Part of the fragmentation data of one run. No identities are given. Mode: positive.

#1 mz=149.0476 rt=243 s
81.0347: I = 58, 105.0039: I = 63, 105.0336: I = 1000, 112.9906: I = 50, 113.9649: I = 53, 121.0290: I = 108, 126.0407: I = 48, 132.0072: I = 43

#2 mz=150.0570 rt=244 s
93.0689: I = 167, 105.0332: I = 1000, 122.0250: I = 179

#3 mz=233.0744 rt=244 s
105.0323: I = 318, 115.0383: I = 44, 157.0226: I = 51, 163.0273: I = 49, 164.9315: I = 40, 188.9231: I = 34, 208.9520: I = 47, 209.0637: I = 102, 209.2221: I = 36, 215.0245: I = 81, 218.9930: I = 38, 225.0454: I = 38, 230.0097: I = 34, 233.0767: I = 1000

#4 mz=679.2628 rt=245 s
154.9436: I = 33, 210.8679: I = 26, 232.9191: I = 26, 323.8309: I = 32, 329.8666: I = 30, 337.0552: I = 39, 337.1047: I = 387, 338.1138: I = 122, 339.1405: I = 36, 365.1356: I = 1000, 366.1467: I = 62, 367.1411: I = 30, 374.0261: I = 29, 424.8986: I = 30, 486.2833: I = 27, 526.5636: I = 33, 562.3973: I = 44, 654.6154: I = 27

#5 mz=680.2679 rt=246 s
105.0310: I = 54, 149.0608: I = 41, 223.0917: I = 41, 334.9129: I = 46, 337.0760: I = 84, 337.1055: I = 661, 349.2181: I = 41, 357.0419: I = 44, 365.0905: I = 94, 365.1364: I = 1000, 366.1368: I = 221, 367.1504: I = 60, 398.8578: I = 48, 439.9297: I = 51, 502.9987: I = 41, 534.0223: I = 43, 552.9751: I = 52, 618.8202: I = 51

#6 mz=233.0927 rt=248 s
105.0338: I = 1000, 118.9189: I = 196, 178.9720: I = 207, 189.0224: I = 250, 190.9622: I = 228, 191.0234: I = 261, 196.0348: I = 326, 197.0144: I = 196, 203.0280: I = 261, 207.9589: I = 565, 209.0632: I = 696, 215.0178: I = 815, 218.0703: I = 283, 219.0182: I = 185

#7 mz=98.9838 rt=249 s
77.9971: I = 140, 80.9748: I = 79, 87.0053: I = 102, 88.0037: I = 82, 88.0199: I = 67, 96.0077: I = 230, 98.9844: I = 1000

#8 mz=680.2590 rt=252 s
230.9604: I = 46, 242.9957: I = 45, 337.1031: I = 479, 338.1098: I = 137, 364.0063: I = 38, 365.1370: I = 1000, 366.1432: I = 201, 401.9359: I = 47, 440.9342: I = 42, 453.7271: I = 31, 455.5399: I = 38, 482.9950: I = 53, 521.8791: I = 31, 530.7614: I = 41, 553.9287: I = 50, 617.3558: I = 41, 644.9395: I = 39, 676.9009: I = 42

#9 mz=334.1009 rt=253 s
105.0342: I = 64, 106.0335: I = 27, 137.1312: I = 24, 149.0595: I = 1000, 150.0604: I = 114, 213.0412: I = 34, 217.1068: I = 27, 232.0635: I = 31, 247.9799: I = 24, 250.0488: I = 21, 260.9900: I = 20, 264.0539: I = 24, 274.0031: I = 27, 295.8893: I = 24, 308.0642: I = 21, 334.1010: I = 107

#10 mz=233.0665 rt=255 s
105.0372: I = 425, 106.0358: I = 345, 115.0088: I = 184, 176.0207: I = 310, 178.9992: I = 241, 188.9157: I = 241, 193.2280: I = 644, 197.0152: I = 517, 209.0672: I = 1000, 209.9294: I = 230, 209.9635: I = 184, 213.0629: I = 379, 215.0215: I = 368, 225.0610: I = 241, 226.0619: I = 184

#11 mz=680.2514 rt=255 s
193.0247: I = 39, 219.1204: I = 43, 242.0012: I = 34, 320.0007: I = 40, 337.1053: I = 451, 338.1088: I = 156, 339.1104: I = 40, 364.9779: I = 36, 365.1366: I = 1000, 366.1446: I = 234, 367.1465: I = 33, 475.0991: I = 57, 551.8612: I = 34, 555.4054: I = 35, 585.9261: I = 36, 603.0118: I = 41, 611.9714: I = 36, 619.0440: I = 36

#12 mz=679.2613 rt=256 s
105.0420: I = 38, 297.8278: I = 42, 298.2079: I = 47, 300.9875: I = 33, 326.8801: I = 34, 337.1057: I = 322, 338.1106: I = 127, 339.0975: I = 33, 365.1354: I = 1000, 366.1429: I = 177, 370.7644: I = 35, 490.9245: I = 34, 519.0566: I = 33, 524.7653: I = 39, 526.0569: I = 37, 554.3378: I = 37, 571.9144: I = 35, 640.9426: I = 33

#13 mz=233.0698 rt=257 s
105.0315: I = 1000, 112.9883: I = 377, 163.0699: I = 312, 164.0397: I = 393, 173.0652: I = 541, 185.9656: I = 328, 187.9649: I = 312, 190.0040: I = 525, 191.9656: I = 328, 195.9768: I = 344, 197.0166: I = 640, 207.1220: I = 705, 209.0702: I = 852, 215.0182: I = 738, 220.9411: I = 508, 227.9604: I = 426

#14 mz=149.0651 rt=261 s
105.0340: I = 1000, 106.0464: I = 72, 106.9635: I = 69, 133.9589: I = 152, 134.1670: I = 119

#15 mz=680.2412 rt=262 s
139.0163: I = 41, 224.0161: I = 41, 325.8910: I = 44, 337.1060: I = 746, 338.1071: I = 126, 339.1703: I = 37, 362.7839: I = 42, 365.1364: I = 1000, 366.0898: I = 46, 366.1394: I = 452, 406.9408: I = 35, 435.7454: I = 39, 449.8775: I = 46, 533.0173: I = 45, 580.9393: I = 38, 583.0586: I = 37, 643.4876: I = 42, 650.0069: I = 37

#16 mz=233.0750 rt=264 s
105.0313: I = 242, 130.9763: I = 55, 144.0321: I = 31, 160.9907: I = 34, 166.0575: I = 60, 170.9191: I = 31, 179.0007: I = 64, 185.0472: I = 27, 196.9139: I = 34, 197.0140: I = 43, 204.9343: I = 36, 207.9727: I = 36, 209.0588: I = 38, 211.9405: I = 38, 213.9373: I = 50, 214.9663: I = 27, 220.9879: I = 48, 233.0775: I = 1000

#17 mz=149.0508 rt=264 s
95.0477: I = 131, 104.0108: I = 131, 105.0339: I = 1000, 106.0365: I = 99, 126.9931: I = 94, 132.0064: I = 108, 143.0309: I = 80

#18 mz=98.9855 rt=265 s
86.9941: I = 70, 96.0090: I = 104, 98.9837: I = 1000

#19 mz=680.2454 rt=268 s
133.9693: I = 40, 150.0609: I = 43, 173.0261: I = 45, 215.0196: I = 42, 224.9807: I = 50, 295.3343: I = 68, 327.1715: I = 43, 337.1058: I = 567, 338.1046: I = 208, 365.1365: I = 1000, 365.3593: I = 39, 365.8072: I = 43, 366.1430: I = 219, 379.4299: I = 47, 556.7501: I = 40, 559.4464: I = 56, 584.9796: I = 42, 593.4637: I = 40

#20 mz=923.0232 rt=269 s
229.9191: I = 136, 245.9414: I = 66, 247.9321: I = 183, 248.9126: I = 99, 256.9636: I = 58, 259.9346: I = 132, 299.9239: I = 100, 321.9294: I = 136, 433.9450: I = 85, 453.9458: I = 138, 543.9561: I = 71, 545.9553: I = 83, 565.9708: I = 214, 586.9399: I = 58, 677.9764: I = 557, 789.9899: I = 698, 790.9904: I = 131, 923.0139: I = 1000

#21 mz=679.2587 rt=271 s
190.9226: I = 60, 191.0832: I = 49, 230.9860: I = 48, 260.8477: I = 49, 308.1757: I = 46, 314.9625: I = 51, 337.1039: I = 669, 338.1052: I = 143, 339.1050: I = 46, 365.0690: I = 55, 365.1350: I = 1000, 366.1388: I = 444, 409.0173: I = 48, 503.7844: I = 59, 508.3691: I = 46, 542.9065: I = 60, 548.3755: I = 53, 552.8363: I = 49

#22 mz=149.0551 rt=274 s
84.9604: I = 141, 105.0341: I = 1000, 106.0375: I = 286

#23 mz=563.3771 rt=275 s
80.9524: I = 35, 160.0076: I = 31, 242.9907: I = 35, 248.9020: I = 46, 315.0821: I = 31, 327.8419: I = 32, 338.1202: I = 32, 341.2270: I = 32, 409.9223: I = 35, 466.9590: I = 32, 482.9320: I = 31, 487.9575: I = 31, 502.5025: I = 49, 508.4779: I = 31, 525.1567: I = 34, 532.5316: I = 40, 561.2587: I = 31, 563.3807: I = 1000

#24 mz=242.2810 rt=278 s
166.0507: I = 546, 177.0015: I = 432, 205.1152: I = 432, 210.9920: I = 432, 220.0187: I = 1000, 227.1094: I = 523, 238.9949: I = 386

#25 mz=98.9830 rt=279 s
87.1453: I = 48, 98.9831: I = 1000

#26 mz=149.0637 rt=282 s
105.0334: I = 1000, 106.0394: I = 576, 131.9260: I = 124

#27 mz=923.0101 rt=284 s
185.9467: I = 69, 227.9240: I = 66, 247.9353: I = 173, 254.9731: I = 72, 259.9266: I = 79, 319.9319: I = 164, 321.9493: I = 80, 341.9334: I = 81, 433.9417: I = 164, 434.9438: I = 79, 453.9538: I = 183, 545.9456: I = 121, 565.9609: I = 183, 657.9783: I = 112, 677.9788: I = 281, 678.9874: I = 94, 789.9902: I = 654, 923.0168: I = 1000

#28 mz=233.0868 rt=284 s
77.0390: I = 352, 105.0337: I = 630, 158.9939: I = 482, 191.0274: I = 334, 215.0247: I = 1000, 215.1176: I = 519, 218.0728: I = 352

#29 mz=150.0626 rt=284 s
95.0492: I = 165, 98.0360: I = 90, 105.0342: I = 1000, 122.0218: I = 125, 135.0393: I = 130, 150.0624: I = 745

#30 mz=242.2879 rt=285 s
89.0638: I = 50, 124.1205: I = 50, 139.0740: I = 52, 169.1936: I = 47, 179.0050: I = 50, 198.0035: I = 66, 219.0270: I = 85, 229.0583: I = 43, 242.2860: I = 1000

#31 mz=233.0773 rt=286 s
105.0332: I = 349, 159.9255: I = 72, 179.0002: I = 56, 191.0799: I = 51, 197.0099: I = 75, 209.0688: I = 200, 211.0124: I = 91, 233.0757: I = 1000

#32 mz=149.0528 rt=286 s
95.0492: I = 119, 105.0328: I = 1000, 123.5351: I = 194

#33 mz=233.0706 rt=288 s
105.0340: I = 767, 106.0370: I = 219, 133.8991: I = 329, 171.9132: I = 356, 174.8726: I = 301, 179.0038: I = 1000, 184.9322: I = 274, 184.9551: I = 233, 193.9283: I = 288, 209.0635: I = 342, 215.0172: I = 315

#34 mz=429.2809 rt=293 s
118.0898: I = 76, 151.0356: I = 85, 177.0302: I = 63, 228.9421: I = 60, 331.0418: I = 60, 331.8971: I = 63, 369.0016: I = 57, 376.8482: I = 57, 383.4710: I = 73, 403.9371: I = 117, 404.8103: I = 107, 408.8587: I = 98, 409.0479: I = 79, 416.0731: I = 95, 422.9444: I = 63, 426.7500: I = 123, 427.1092: I = 69, 429.2816: I = 1000

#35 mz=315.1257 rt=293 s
105.0334: I = 162, 149.0594: I = 1000, 150.0634: I = 189, 270.9353: I = 25

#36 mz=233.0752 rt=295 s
84.9557: I = 84, 162.8980: I = 49, 172.9492: I = 60, 188.9240: I = 118, 191.0266: I = 62, 206.9703: I = 43, 209.0586: I = 58, 215.0246: I = 109, 218.0695: I = 64, 221.0523: I = 52, 233.0782: I = 1000

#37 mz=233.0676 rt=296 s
105.0333: I = 584, 145.0854: I = 479, 149.9418: I = 438, 150.9842: I = 417, 175.9230: I = 688, 179.0029: I = 1000, 190.9624: I = 604, 197.0133: I = 542, 209.0693: I = 625, 209.9431: I = 667, 211.9512: I = 584, 215.0208: I = 521

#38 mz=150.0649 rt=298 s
77.0361: I = 226, 104.9308: I = 267, 105.0342: I = 959, 106.0395: I = 158, 150.0632: I = 1000

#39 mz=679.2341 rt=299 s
221.0163: I = 37, 337.1056: I = 390, 338.1069: I = 184, 365.1328: I = 1000, 366.0926: I = 46, 366.1466: I = 184, 420.9691: I = 47, 431.1169: I = 53, 438.8332: I = 40, 474.8832: I = 53, 531.6331: I = 44, 589.0673: I = 42, 610.9432: I = 43, 611.5767: I = 42, 618.5043: I = 46, 639.0200: I = 37, 644.0880: I = 39, 663.4292: I = 53

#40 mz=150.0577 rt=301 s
91.0543: I = 178, 105.0342: I = 1000, 106.0301: I = 158, 109.0994: I = 118, 121.0601: I = 132, 136.9309: I = 118

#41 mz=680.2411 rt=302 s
200.9230: I = 34, 232.0470: I = 31, 242.0955: I = 40, 286.0646: I = 30, 331.1297: I = 30, 337.1035: I = 310, 338.1115: I = 140, 365.1357: I = 1000, 366.1384: I = 190, 368.9610: I = 30, 384.7458: I = 40, 425.9697: I = 51, 512.0807: I = 35, 534.6553: I = 35, 622.4761: I = 35, 626.1310: I = 53, 642.9046: I = 34, 656.0302: I = 31

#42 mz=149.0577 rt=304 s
93.0694: I = 35, 95.0472: I = 32, 105.0341: I = 271, 122.0285: I = 33, 124.9866: I = 30, 149.0596: I = 1000

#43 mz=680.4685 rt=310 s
234.8421: I = 53, 332.8119: I = 52, 336.1140: I = 52, 337.1024: I = 499, 338.1148: I = 114, 355.1938: I = 70, 365.1353: I = 1000, 366.1399: I = 245, 367.1440: I = 55, 370.1779: I = 44, 389.8772: I = 57, 563.9601: I = 42, 582.0660: I = 52, 596.7041: I = 42, 635.2535: I = 50, 637.3663: I = 61, 639.0514: I = 99, 680.4688: I = 193

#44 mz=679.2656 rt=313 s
105.0344: I = 56, 183.0579: I = 42, 287.1550: I = 45, 336.1613: I = 57, 337.1033: I = 638, 338.1156: I = 43, 352.9591: I = 46, 365.0616: I = 43, 365.1353: I = 1000, 366.1389: I = 320, 375.2149: I = 43, 459.1147: I = 40, 481.0402: I = 43, 536.2330: I = 53, 615.3647: I = 53, 631.9395: I = 40, 653.6659: I = 59, 676.1409: I = 42

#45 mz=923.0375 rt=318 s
228.9133: I = 114, 229.9189: I = 99, 246.9279: I = 107, 247.9361: I = 381, 299.9296: I = 177, 321.9300: I = 139, 341.9360: I = 139, 431.9506: I = 104, 433.9465: I = 104, 515.9547: I = 117, 545.9622: I = 197, 563.9695: I = 124, 565.9649: I = 468, 677.9810: I = 664, 678.9797: I = 341, 770.0055: I = 137, 789.9917: I = 1000, 790.9938: I = 256

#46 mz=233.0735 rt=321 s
105.0341: I = 1000, 145.0210: I = 474, 167.9501: I = 271, 170.9101: I = 322, 178.9969: I = 458, 183.9901: I = 458, 208.8772: I = 339, 209.0536: I = 474, 215.0221: I = 271, 224.0427: I = 441

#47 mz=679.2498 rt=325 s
181.0110: I = 58, 254.0421: I = 58, 337.1060: I = 453, 338.1102: I = 145, 355.2224: I = 49, 365.1356: I = 1000, 366.1397: I = 583, 367.1396: I = 58, 368.1559: I = 62, 377.4291: I = 105, 416.8236: I = 62, 527.8046: I = 65, 536.7108: I = 74, 548.9758: I = 58, 577.5018: I = 71, 580.1258: I = 54, 608.8455: I = 51, 666.9885: I = 60

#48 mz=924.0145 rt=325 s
247.9316: I = 35, 250.9156: I = 31, 256.9657: I = 24, 339.9427: I = 20, 565.9612: I = 48, 677.9767: I = 81, 678.9768: I = 31, 789.9961: I = 100, 922.0098: I = 1000, 924.0137: I = 55

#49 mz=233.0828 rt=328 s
105.0325: I = 1000, 106.0371: I = 275, 118.9235: I = 214, 136.9283: I = 163, 149.1373: I = 255, 150.9986: I = 194, 151.9794: I = 265, 172.9573: I = 235, 209.0655: I = 235, 211.9271: I = 500, 213.2083: I = 408, 213.9968: I = 286, 215.0287: I = 388, 219.0156: I = 224

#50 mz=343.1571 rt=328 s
98.9700: I = 34, 105.0333: I = 328, 163.0739: I = 1000, 164.0789: I = 126, 197.0271: I = 56, 224.8975: I = 37, 288.0514: I = 33, 300.8948: I = 37, 300.9893: I = 30, 324.9960: I = 30, 326.3060: I = 23, 328.1434: I = 33

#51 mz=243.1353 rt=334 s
80.9448: I = 45, 85.0853: I = 63, 85.0998: I = 334, 105.0312: I = 47, 121.0643: I = 66, 136.1183: I = 47, 199.9392: I = 50, 207.2175: I = 79, 211.9444: I = 89, 226.1794: I = 58, 231.0637: I = 50, 239.9259: I = 84, 243.1362: I = 1000

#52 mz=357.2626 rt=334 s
105.0322: I = 96, 136.9339: I = 81, 163.0758: I = 170, 172.9513: I = 56, 207.0994: I = 81, 212.0189: I = 71, 215.0258: I = 89, 215.1701: I = 61, 216.8697: I = 53, 246.9921: I = 43, 255.0293: I = 46, 267.9805: I = 43, 295.3168: I = 71, 330.1161: I = 51, 334.9054: I = 58, 339.9341: I = 61, 355.2765: I = 127, 357.2592: I = 1000

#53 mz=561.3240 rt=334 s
136.9292: I = 72, 156.0740: I = 69, 197.0361: I = 131, 216.8881: I = 87, 260.1985: I = 69, 274.1252: I = 97, 321.2229: I = 78, 338.1041: I = 103, 365.0510: I = 78, 373.2303: I = 75, 399.0960: I = 81, 427.9034: I = 93, 444.9419: I = 87, 496.4649: I = 75, 509.0810: I = 81, 513.5023: I = 112, 525.1334: I = 84, 561.3262: I = 1000

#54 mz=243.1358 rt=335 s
85.0981: I = 202, 125.9836: I = 55, 127.1542: I = 109, 133.0070: I = 46, 200.9435: I = 109, 215.0173: I = 55, 243.1352: I = 1000

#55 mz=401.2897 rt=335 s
163.0782: I = 44, 213.0788: I = 40, 300.0417: I = 32, 321.7502: I = 48, 322.8477: I = 32, 327.7405: I = 71, 332.0528: I = 53, 338.9229: I = 31, 346.8720: I = 34, 358.0415: I = 34, 360.0350: I = 44, 370.8779: I = 34, 379.0050: I = 52, 388.1704: I = 59, 388.8578: I = 59, 399.2205: I = 34, 399.3049: I = 141, 401.2879: I = 1000

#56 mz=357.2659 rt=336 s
149.0599: I = 204, 163.0742: I = 530, 225.2080: I = 286, 226.9966: I = 245, 252.9182: I = 163, 257.9363: I = 296, 263.2121: I = 224, 268.2813: I = 214, 296.8243: I = 163, 321.1982: I = 194, 326.9337: I = 214, 334.9270: I = 214, 352.0471: I = 204, 355.2492: I = 561, 355.2891: I = 1000

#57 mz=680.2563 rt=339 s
249.9601: I = 43, 268.0737: I = 41, 292.9561: I = 41, 332.2374: I = 31, 337.1098: I = 344, 338.1050: I = 132, 339.1163: I = 117, 350.9615: I = 47, 365.1383: I = 1000, 366.1385: I = 367, 367.1511: I = 65, 418.9520: I = 31, 454.7939: I = 33, 457.8391: I = 31, 585.1238: I = 40, 605.0583: I = 37, 629.0275: I = 33, 630.8271: I = 31

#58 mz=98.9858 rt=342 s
87.0020: I = 38, 96.0077: I = 83, 98.9829: I = 1000

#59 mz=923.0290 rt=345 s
229.9247: I = 133, 245.9346: I = 81, 246.9276: I = 72, 247.9275: I = 69, 250.9133: I = 68, 259.9345: I = 70, 319.9370: I = 65, 321.9278: I = 101, 337.1042: I = 84, 453.9489: I = 106, 545.9523: I = 77, 565.9661: I = 120, 566.9469: I = 78, 677.9800: I = 336, 769.9934: I = 69, 789.9922: I = 647, 790.9870: I = 68, 923.0204: I = 1000

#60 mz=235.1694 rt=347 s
105.0327: I = 78, 120.0791: I = 50, 121.0268: I = 87, 136.9266: I = 48, 145.0680: I = 73, 149.0559: I = 59, 154.9403: I = 50, 170.9163: I = 62, 179.1078: I = 249, 184.0462: I = 56, 190.9611: I = 62, 195.9341: I = 45, 201.9347: I = 50, 202.1088: I = 59, 209.0016: I = 45, 213.9401: I = 101, 231.9525: I = 45, 235.1716: I = 1000

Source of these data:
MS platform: maXis
This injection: run type: blank
Title: Danone fermentation study
Accession: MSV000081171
